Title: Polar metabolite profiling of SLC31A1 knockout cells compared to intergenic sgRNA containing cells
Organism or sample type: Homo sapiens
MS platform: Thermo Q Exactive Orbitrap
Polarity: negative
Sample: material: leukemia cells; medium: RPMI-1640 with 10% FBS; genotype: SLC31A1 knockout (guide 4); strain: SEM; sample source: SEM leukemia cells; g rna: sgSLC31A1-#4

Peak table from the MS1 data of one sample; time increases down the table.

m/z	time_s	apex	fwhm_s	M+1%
319.031	706	1.9e5	31	-
364.021	706	1.8e5	13	-
336.026	707	1.5e6	7	-
245.030	707	9.1e5	15	-
197.977	707	5.5e5	10	-
362.993	707	2.9e5	169	-
439.034	707	2.9e5	8	-
265.056	707	2.9e5	12	-
448.969	707	2.6e5	5	-
304.068	707	1.9e5	12	-
424.041	708	2.1e6	7	-
313.004	708	1.8e6	8	-
381.048	708	1.7e6	7	13
395.027	708	1.6e6	8	13
345.047	708	1.1e6	10	14
251.041	708	7.5e5	9	-
367.033	708	6.2e5	7	-
380.052	708	4.8e5	7	-
394.031	708	4.7e5	8	-
312.008	708	4.6e5	9	-
353.053	708	4.1e5	7	-
417.052	708	3.9e5	7	-
272.041	708	3.3e5	9	-
440.998	708	2.7e5	9	-
390.981	708	2.7e5	8	-
352.982	708	2.6e5	12	-
477.069	708	2.1e5	10	-
397.043	710	2.3e6	6	11
426.057	710	1.9e6	6	-
87.009	710	1.2e6	9	-
267.036	710	1.1e6	9	-
276.072	710	5.5e5	9	-
396.047	710	5.2e5	6	-
497.059	710	3.6e5	10	-
252.999	710	3.5e5	14	-
168.981	710	3.2e5	7	-
189.004	710	2.1e5	40	-
485.059	710	2.1e5	5	-
450.089	710	1.8e5	13	-
308.062	710	1.7e5	42	-
383.064	710	1.7e5	7	-
100.988	711	1.4e6	13	-
443.013	711	8.1e5	6	-
441.050	711	6.0e5	9	-
416.943	711	5.8e5	8	-
215.020	711	3.3e5	10	-
191.037	711	1.9e5	12	-
439.021	711	1.7e5	13	-
233.011	712	2.1e6	20	-
303.999	712	1.3e6	9	-
328.927	712	1.3e6	20	14
245.011	712	1.1e6	12	-
261.006	712	9.7e5	13	-
336.057	712	6.7e5	25	-
338.966	712	5.8e5	22	-
173.009	712	4.9e5	9	-
161.026	712	4.5e5	15	-
392.977	712	3.8e5	10	-
320.956	712	3.7e5	8	-
124.004	712	3.5e5	9	-
364.052	712	3.5e5	21	-
244.014	712	3.1e5	14	-
377.017	712	2.7e5	13	-
237.999	712	2.2e5	7	-
160.030	712	2.2e5	7	-
396.971	712	2.2e5	7	-
235.027	713	6.1e5	12	-
320.995	713	3.0e5	9	-
260.009	713	1.9e5	15	-
173.026	713	1.7e5	12	-
410.990	714	4.5e5	10	-
651.077	714	2.7e5	6	-
531.031	714	2.4e5	7	-
220.851	714	2.3e5	13	-
278.981	714	1.8e5	14	-
216.930	714	1.7e5	9	-
128.968	715	1.7e6	13	17
388.949	715	7.4e5	14	-
276.004	715	7.1e5	13	-
232.015	715	5.4e5	19	-
110.970	715	5.2e5	19	-
310.971	715	4.9e5	13	-
144.945	715	4.2e5	13	-
292.960	715	3.6e5	12	-
306.926	715	3.3e5	9	-
216.980	715	2.6e5	17	-
148.033	715	2.0e5	23	-
302.918	715	1.8e5	10	-
278.015	715	1.8e5	17	-
204.980	716	2.2e6	10	-
132.995	716	2.2e6	12	-
149.954	716	1.6e6	12	-
340.982	716	1.0e6	15	-
200.953	716	9.3e5	12	-
76.970	716	9.2e5	8	-
250.950	716	7.9e5	23	-
203.983	716	5.4e5	12	-
136.936	716	3.6e5	10	-
186.969	716	3.3e5	9	-
114.984	716	3.2e5	12	-
